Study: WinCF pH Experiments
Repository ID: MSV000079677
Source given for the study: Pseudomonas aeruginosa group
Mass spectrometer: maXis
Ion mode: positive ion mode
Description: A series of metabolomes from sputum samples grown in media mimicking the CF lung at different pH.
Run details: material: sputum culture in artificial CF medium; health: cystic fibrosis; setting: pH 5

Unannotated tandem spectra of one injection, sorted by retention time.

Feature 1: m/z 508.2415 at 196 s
mz_values = [377.1462, 337.1569, 280.1290, 273.0362, 254.1402, 250.0813, 248.0422, 240.1048, 223.1529, 217.0963, 212.0586, 211.1449, 201.1331, 185.0535, 183.1108, 179.0317, 131.1111, 120.0783, 115.0463, 112.0835, 86.0933, 83.0817]
intensity_values = [149, 134, 154, 175, 129, 127, 173, 156, 140, 127, 143, 134, 136, 202, 132, 136, 127, 1000, 167, 134, 162, 147]

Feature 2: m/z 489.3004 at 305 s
mz_values = [489.3025, 471.2864, 470.2891, 451.2242, 444.2882, 434.2562, 431.2623, 418.3083, 414.2631, 413.2646, 374.1362, 337.2112, 319.2317, 299.1537, 243.1356, 215.1466, 213.1569, 205.1708, 175.0824, 159.0868, 134.0567, 84.0429]
intensity_values = [1000, 139, 102, 63, 66, 140, 62, 66, 147, 327, 63, 68, 62, 74, 67, 66, 105, 78, 72, 63, 72, 78]

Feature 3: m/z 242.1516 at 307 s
mz_values = [242.1512, 185.0744, 184.0736, 181.0722, 172.1057, 172.0755, 170.0638, 159.0667, 158.0555, 157.9682, 157.8558, 149.0412, 145.0550, 143.0859, 132.9177, 130.0642, 122.1359, 120.0416, 92.0582, 91.0501, 81.0647, 79.0513]
intensity_values = [104, 127, 168, 59, 53, 382, 69, 1000, 104, 49, 48, 55, 57, 49, 64, 174, 53, 91, 63, 124, 65, 55]

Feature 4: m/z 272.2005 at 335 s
mz_values = [272.2013, 264.1557, 256.1151, 230.1373, 226.1270, 209.1537, 198.0697, 184.0741, 173.0810, 172.0780, 168.0829, 160.0689, 159.0670, 145.0495, 132.0871, 131.0724, 130.0603, 129.0593, 128.0451, 110.0743, 105.0320, 94.0371]
intensity_values = [539, 136, 92, 258, 216, 113, 105, 472, 164, 308, 207, 159, 1000, 120, 133, 90, 98, 113, 98, 102, 109, 102]

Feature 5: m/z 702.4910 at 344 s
mz_values = [589.2530, 563.1543, 561.0825, 538.3015, 472.2991, 471.0126, 448.9181, 438.2010, 437.1935, 423.1732, 345.9701, 336.8431, 290.2661, 289.2928, 288.2906, 287.2686, 227.8011, 186.1630, 184.0712, 133.0806, 119.0884, 114.0896]
intensity_values = [85, 116, 86, 91, 106, 86, 89, 99, 183, 83, 95, 86, 81, 285, 1000, 100, 86, 94, 161, 81, 131, 97]

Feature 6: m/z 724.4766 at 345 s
mz_values = [682.4931, 657.6514, 595.7850, 561.5279, 551.4789, 495.0609, 493.8718, 444.8210, 438.1998, 437.1946, 436.4840, 422.8460, 400.1621, 399.1646, 379.0511, 363.9146, 339.2808, 322.7329, 294.8377, 293.2833, 292.9974, 267.1461]
intensity_values = [128, 163, 122, 128, 112, 109, 124, 107, 167, 1000, 107, 107, 124, 134, 126, 116, 120, 134, 107, 128, 138, 116]

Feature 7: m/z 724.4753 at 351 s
mz_values = [646.5603, 613.9758, 486.8028, 471.1721, 439.1831, 438.1971, 438.1052, 437.1947, 433.1390, 427.9051, 391.1984, 358.8096, 328.8971, 303.2386, 293.1807, 289.2869, 288.2926, 274.8952, 244.8872, 142.9052, 135.1154, 129.0480]
intensity_values = [135, 113, 143, 154, 118, 535, 129, 1000, 141, 163, 113, 113, 116, 158, 120, 111, 148, 152, 143, 122, 146, 135]

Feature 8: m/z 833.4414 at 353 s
mz_values = [715.9838, 570.2709, 559.0245, 519.1052, 439.2076, 438.1955, 437.2907, 437.2504, 437.1936, 432.2085, 419.2458, 417.2197, 387.1278, 386.8971, 379.3257, 318.7278, 311.2066, 273.1740, 185.0796, 184.0733, 121.0290, 84.0813]
intensity_values = [94, 82, 81, 82, 190, 340, 84, 142, 1000, 81, 109, 87, 99, 81, 90, 94, 88, 93, 99, 196, 81, 107]

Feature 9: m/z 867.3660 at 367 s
mz_values = [815.0093, 769.4433, 628.1428, 607.5788, 601.7964, 553.1274, 493.1295, 467.1116, 456.1639, 455.1675, 454.1758, 453.1695, 437.1983, 425.9865, 373.1987, 341.3046, 340.2845, 339.9911, 273.1575, 225.1593, 207.0944, 142.1243]
intensity_values = [56, 55, 66, 72, 59, 55, 63, 57, 71, 156, 230, 1000, 179, 55, 54, 63, 62, 62, 58, 78, 60, 55]

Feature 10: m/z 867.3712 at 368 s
mz_values = [605.5448, 461.1591, 455.1711, 454.1714, 453.1681, 437.1913, 204.0932]
intensity_values = [68, 43, 123, 259, 1000, 86, 43]

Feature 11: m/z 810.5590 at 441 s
mz_values = [810.5543, 794.6030, 793.5220, 604.6215, 513.4150, 513.2529, 511.3362, 506.3724, 505.3263, 443.2757, 341.3750, 314.1984, 293.0793, 291.2288, 283.1732, 186.1143, 184.0729, 179.1116, 177.1076, 169.9058, 92.9071, 89.0563]
intensity_values = [189, 116, 89, 101, 120, 92, 100, 107, 104, 95, 120, 85, 83, 135, 91, 152, 1000, 95, 175, 83, 91, 88]

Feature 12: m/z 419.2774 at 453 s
mz_values = [419.2767, 333.1658, 331.2263, 320.9996, 293.1326, 275.2181, 270.2854, 264.2687, 234.0690, 221.0591, 184.0707, 171.0866, 167.1110, 162.0744, 149.0298, 135.0784, 134.9375, 126.0643, 124.9952, 119.0579, 109.0981, 93.0642]
intensity_values = [1000, 121, 101, 85, 99, 81, 98, 92, 85, 88, 88, 98, 92, 82, 92, 101, 83, 112, 86, 92, 86, 82]

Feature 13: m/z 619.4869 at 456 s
mz_values = [573.2225, 393.1585, 353.2172, 347.2650, 341.2592, 341.1909, 323.2540, 322.2455, 321.2405, 320.2288, 319.2249, 317.2108, 305.2495, 303.2350, 289.2292, 265.1419, 264.2757, 242.7330, 233.2030, 211.0697, 210.1177, 123.0802]
intensity_values = [49, 63, 55, 45, 46, 55, 180, 219, 1000, 85, 340, 50, 46, 76, 50, 67, 46, 61, 48, 55, 53, 49]

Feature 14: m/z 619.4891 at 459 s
mz_values = [323.2557, 323.2155, 322.2420, 321.2404, 320.2317, 319.2256]
intensity_values = [363, 90, 206, 1000, 45, 136]

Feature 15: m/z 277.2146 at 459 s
mz_values = [231.1313, 226.1120, 201.0462, 193.0522, 173.0579, 170.0741, 167.0349, 154.0601, 150.0252, 149.0654, 149.0219, 148.1132, 145.0495, 137.0866, 131.0838, 121.0268, 120.0382, 111.0420, 107.0730, 95.0848, 95.0577, 93.0335]
intensity_values = [67, 126, 72, 105, 82, 76, 110, 77, 82, 109, 1000, 76, 105, 89, 76, 224, 90, 146, 97, 87, 86, 73]

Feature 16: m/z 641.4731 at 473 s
mz_values = [504.2274, 347.2510, 347.2191, 346.2453, 345.2401, 345.1758, 344.2248, 343.2229, 342.1760, 339.2736, 337.2154, 327.2302, 327.1936, 321.2376, 316.1285, 311.2525, 299.2533, 275.1194, 219.0570, 208.1000, 184.0702, 119.0827]
intensity_values = [64, 101, 75, 103, 221, 64, 197, 1000, 60, 60, 66, 91, 70, 241, 59, 79, 61, 66, 60, 70, 81, 212]

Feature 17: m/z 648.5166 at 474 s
mz_values = [371.1872, 366.2996, 351.2704, 350.3138, 350.2666, 349.2700, 349.2361, 349.1747, 347.2562, 347.2150, 322.2456, 321.2404, 321.1989, 304.2590, 282.2802, 269.0565, 264.2654, 185.0775, 184.0727, 157.1173, 117.0729, 111.8625]
intensity_values = [85, 76, 224, 67, 1000, 206, 406, 98, 297, 76, 67, 552, 78, 315, 64, 73, 150, 72, 633, 66, 60, 71]

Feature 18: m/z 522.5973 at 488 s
mz_values = [522.5956, 477.3018, 377.2228, 348.3033, 337.1898, 333.3244, 331.1758, 321.2384, 319.1220, 275.0073, 270.3197, 270.2795, 267.1202, 265.3234, 250.2543, 219.1070, 206.0518, 184.0740, 175.0985, 164.9289, 133.0897, 121.0597]
intensity_values = [1000, 146, 137, 158, 139, 148, 160, 153, 146, 144, 144, 230, 148, 144, 144, 132, 137, 137, 144, 151, 190, 151]

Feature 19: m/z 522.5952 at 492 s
mz_values = [522.5970, 433.2998, 431.3035, 420.3394, 363.2091, 350.2680, 305.2805, 284.3110, 277.1782, 270.2740, 260.9730, 249.1922, 225.1145, 212.1075, 209.1102, 207.1263, 184.0761, 177.0924, 161.0535, 145.0493, 136.1222, 117.0728]
intensity_values = [1000, 130, 130, 125, 125, 136, 158, 139, 130, 156, 132, 156, 125, 125, 128, 145, 229, 149, 145, 130, 156, 128]

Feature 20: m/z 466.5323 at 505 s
mz_values = [466.5360, 441.2604, 397.2883, 316.3122, 292.2935, 260.2065, 254.2765, 242.2812, 232.2206, 228.9726, 222.1866, 199.0528, 184.0759, 175.1431, 157.0974, 145.1189, 142.9432, 140.0636, 125.0842, 124.0835, 111.0798, 101.0689]
intensity_values = [1000, 107, 111, 113, 109, 131, 120, 102, 104, 122, 105, 113, 128, 111, 100, 118, 116, 396, 133, 109, 116, 104]

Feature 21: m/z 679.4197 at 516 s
mz_values = [679.4199, 677.4744, 630.6162, 519.2827, 413.2791, 350.2749, 349.2057, 321.2376, 310.7129, 306.2510, 298.2784, 264.2692, 250.0974, 184.0738, 179.1064, 175.0987, 159.1172, 148.0892, 138.0521, 124.0814, 117.0860, 81.0881]
intensity_values = [1000, 87, 109, 98, 84, 124, 100, 162, 107, 92, 92, 107, 91, 543, 81, 87, 95, 85, 142, 99, 103, 92]

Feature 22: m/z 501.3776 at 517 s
mz_values = [501.3752, 498.0869, 466.2495, 463.3824, 459.2709, 453.2713, 436.3724, 420.2671, 380.2561, 372.1634, 317.2785, 263.2426, 263.1845, 237.0684, 187.1355, 175.1381, 167.1113, 164.9316, 143.0860, 135.0879, 120.0819, 91.0237]
intensity_values = [1000, 114, 112, 98, 203, 122, 122, 126, 106, 114, 114, 141, 161, 114, 118, 98, 116, 108, 137, 106, 100, 197]

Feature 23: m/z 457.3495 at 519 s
mz_values = [457.3509, 455.5027, 455.3342, 422.3639, 409.3481, 379.3531, 342.3451, 309.2770, 297.2696, 287.1979, 282.2472, 263.2262, 259.1654, 254.2829, 228.2694, 185.0121, 161.0941, 135.1270, 121.1166, 118.0883, 93.0700, 86.0892]
intensity_values = [1000, 135, 128, 109, 100, 116, 109, 106, 97, 112, 118, 119, 104, 107, 95, 97, 104, 107, 95, 121, 125, 93]

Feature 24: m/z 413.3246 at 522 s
mz_values = [413.3223, 298.1408, 270.2843, 264.2644, 238.2081, 225.1865, 211.1190, 189.0300, 186.9641, 185.1339, 184.0698, 179.1488, 156.1323, 149.1317, 142.1601, 137.0960, 133.0966, 131.0830, 123.1245, 121.0969, 93.0700, 86.0972]
intensity_values = [1000, 117, 125, 119, 110, 119, 117, 102, 128, 126, 219, 113, 136, 110, 121, 102, 108, 151, 132, 106, 102, 100]

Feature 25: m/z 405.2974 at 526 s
mz_values = [403.3257, 265.2784, 264.2649, 262.2603, 259.2426, 254.2420, 237.1481, 218.1520, 217.2018, 205.1970, 195.0935, 184.0740, 182.0829, 148.1207, 146.0978, 143.0837, 124.9958, 121.0795, 120.0776, 119.0907, 82.0811, 81.0649]
intensity_values = [351, 276, 228, 250, 228, 219, 346, 276, 316, 259, 272, 1000, 333, 254, 250, 228, 232, 408, 232, 254, 281, 241]

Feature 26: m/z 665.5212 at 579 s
mz_values = [663.7494, 525.5071, 524.5043, 523.4927, 522.4901, 522.3715, 490.4984, 482.5349, 387.2899, 326.3129, 321.1957, 313.2828, 286.3040, 284.3009, 270.2839, 269.2003, 264.2677, 193.1296, 184.0643, 154.1638, 126.0577, 110.0806]
intensity_values = [210, 306, 625, 680, 1000, 183, 175, 216, 183, 180, 178, 227, 279, 197, 178, 175, 295, 199, 178, 219, 186, 180]

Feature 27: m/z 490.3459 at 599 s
mz_values = [488.4081, 487.4221, 487.3135, 487.2955, 479.0924, 447.0876, 431.3141, 417.2510, 414.3112, 401.3796, 363.2027, 361.1948, 312.2139, 310.2466, 305.1269, 298.0101, 270.3168, 251.1480, 163.1441, 145.0686, 124.0857, 108.0833]
intensity_values = [304, 318, 286, 345, 309, 300, 291, 1000, 268, 318, 323, 759, 268, 318, 527, 273, 500, 341, 291, 423, 732, 323]

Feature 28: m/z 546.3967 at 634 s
mz_values = [543.5726, 509.5552, 509.1296, 508.5447, 501.3934, 345.3670, 335.2501, 295.1582, 291.2337, 282.1866, 266.3244, 254.1175, 251.1351, 248.2015, 214.1040, 186.0461, 174.0587, 111.1131, 107.0461, 101.0708, 93.0718, 88.0832]
intensity_values = [110, 207, 108, 1000, 99, 99, 97, 100, 110, 99, 100, 97, 108, 104, 108, 115, 104, 129, 95, 99, 138, 108]

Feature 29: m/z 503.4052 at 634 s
mz_values = [503.4096, 501.4288, 501.3446, 500.4086, 457.4064, 433.4239, 401.3314, 296.2965, 285.3006, 256.2579, 237.2269, 221.1918, 191.1784, 188.1506, 178.1070, 172.1645, 133.1010, 122.0984, 105.0643, 100.0819, 89.0561, 85.0991]
intensity_values = [1000, 678, 967, 479, 694, 604, 471, 471, 537, 818, 579, 479, 562, 579, 479, 793, 570, 628, 471, 471, 529, 570]

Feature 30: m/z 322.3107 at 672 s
mz_values = [322.3116, 320.6647, 320.3053, 292.1064, 281.1426, 251.2141, 200.1143, 181.1148, 171.1125, 171.0813, 161.0535, 152.1317, 149.1042, 140.1242, 136.1200, 126.0932, 122.0743, 120.0860, 117.0750, 110.0570, 98.0499, 97.0487]
intensity_values = [1000, 77, 75, 73, 102, 106, 123, 107, 88, 98, 92, 86, 94, 102, 84, 104, 130, 94, 106, 298, 104, 84]

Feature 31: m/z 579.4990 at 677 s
mz_values = [579.4935, 577.5464, 525.2917, 522.5981, 502.4741, 489.5000, 441.4020, 311.2953, 284.2966, 254.2791, 249.1546, 241.0757, 163.1471, 137.1261, 133.0873, 125.0707, 123.0404, 121.0748, 109.0982, 97.1016, 88.0740, 71.0695]
intensity_values = [1000, 316, 160, 168, 162, 165, 183, 324, 202, 173, 168, 189, 279, 178, 176, 223, 160, 205, 269, 162, 176, 207]

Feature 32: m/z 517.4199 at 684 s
mz_values = [517.4128, 515.5350, 515.4448, 515.3986, 515.3528, 514.5296, 514.4957, 399.3708, 361.1853, 323.2184, 311.2906, 271.3044, 235.2442, 219.1744, 205.1538, 205.1196, 194.1169, 190.0944, 165.1151, 138.0985, 118.0838, 109.0733]
intensity_values = [918, 679, 1000, 716, 455, 903, 515, 448, 433, 478, 433, 612, 448, 731, 433, 575, 448, 455, 418, 478, 485, 582]

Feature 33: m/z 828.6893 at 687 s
mz_values = [825.6125, 812.6888, 810.6896, 766.5726, 708.5244, 650.6500, 649.6286, 648.6341, 632.6418, 631.6213, 630.6201, 429.0978, 385.3929, 282.2741, 266.2628, 265.2695, 264.2655, 252.2690, 186.0814, 185.1146, 184.0733, 149.1381]
intensity_values = [107, 109, 105, 105, 116, 133, 173, 131, 158, 127, 249, 138, 129, 116, 109, 105, 353, 195, 138, 115, 1000, 140]

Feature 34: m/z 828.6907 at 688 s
mz_values = [811.6744, 766.5806, 683.4416, 649.6292, 648.6299, 631.6284, 630.6179, 619.7650, 576.5096, 449.1104, 398.3655, 300.0821, 282.2763, 265.2717, 264.2682, 252.2606, 250.2440, 204.0387, 185.0728, 184.0717, 111.0690, 95.0845]
intensity_values = [147, 165, 123, 317, 460, 258, 448, 151, 121, 141, 137, 141, 232, 165, 314, 113, 121, 127, 216, 1000, 169, 113]

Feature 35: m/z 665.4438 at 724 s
mz_values = [661.6470, 629.3922, 628.6064, 552.3323, 551.3262, 525.4970, 523.4075, 366.2465, 291.2317, 283.2842, 282.2760, 268.2747, 265.2751, 264.2687, 252.2679, 174.1370, 171.1074, 151.1453, 135.0761, 133.0823, 127.0505, 109.1010]
intensity_values = [119, 102, 201, 104, 316, 101, 108, 125, 144, 110, 268, 105, 274, 1000, 367, 132, 107, 161, 104, 101, 107, 102]

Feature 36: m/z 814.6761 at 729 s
mz_values = [797.6724, 796.6667, 786.6137, 674.6315, 635.6071, 634.6183, 629.5709, 618.6208, 617.6070, 616.6002, 523.3702, 477.1965, 282.2745, 268.2709, 265.2716, 264.2702, 252.2648, 223.2393, 208.0049, 185.0750, 184.0716, 121.0944]
intensity_values = [112, 90, 76, 101, 193, 162, 93, 143, 129, 220, 81, 82, 99, 82, 132, 509, 214, 82, 72, 100, 1000, 84]

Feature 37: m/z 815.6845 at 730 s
mz_values = [813.7377, 813.6552, 798.6644, 796.6655, 635.6101, 634.6116, 618.6124, 617.6066, 616.5977, 604.5999, 370.3675, 352.3468, 309.3015, 291.1861, 264.2706, 252.2767, 186.0732, 185.0751, 184.0719, 112.1148, 109.0961, 109.0732]
intensity_values = [56, 56, 70, 86, 58, 241, 75, 152, 338, 158, 78, 80, 52, 54, 159, 94, 52, 127, 1000, 51, 82, 60]

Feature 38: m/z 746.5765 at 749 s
mz_values = [744.9565, 743.6522, 606.5549, 605.5508, 603.5428, 550.5132, 531.4882, 465.2383, 447.2729, 342.3046, 291.2206, 285.2473, 267.2664, 186.0790, 184.0726, 165.1613, 148.9854, 143.0835, 133.0943, 129.9076, 124.0858, 117.0881]
intensity_values = [98, 146, 255, 296, 101, 94, 92, 92, 97, 89, 147, 104, 155, 97, 1000, 88, 98, 97, 89, 88, 108, 92]

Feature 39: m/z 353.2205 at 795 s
mz_values = [310.1631, 255.1239, 254.1385, 232.1256, 231.1297, 230.1409, 213.1087, 205.1571, 201.1115, 182.0448, 181.0858, 173.0661, 172.0844, 171.0557, 162.8678, 150.0684, 149.0879, 148.0854, 132.0599, 124.0842, 107.0576, 85.0375]
intensity_values = [178, 136, 171, 211, 244, 965, 148, 155, 145, 141, 145, 159, 213, 138, 164, 215, 281, 1000, 134, 141, 150, 176]

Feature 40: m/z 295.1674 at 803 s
mz_values = [270.8923, 254.8775, 247.9765, 238.1130, 236.8679, 233.8988, 214.1163, 213.1120, 212.9192, 212.1136, 195.0765, 172.0859, 164.9008, 161.1067, 157.0078, 149.0946, 148.0793, 122.0657, 117.9588, 115.9646, 114.9533, 81.0540]
intensity_values = [216, 185, 171, 148, 182, 146, 139, 1000, 150, 141, 137, 187, 137, 130, 153, 141, 141, 171, 296, 132, 132, 137]
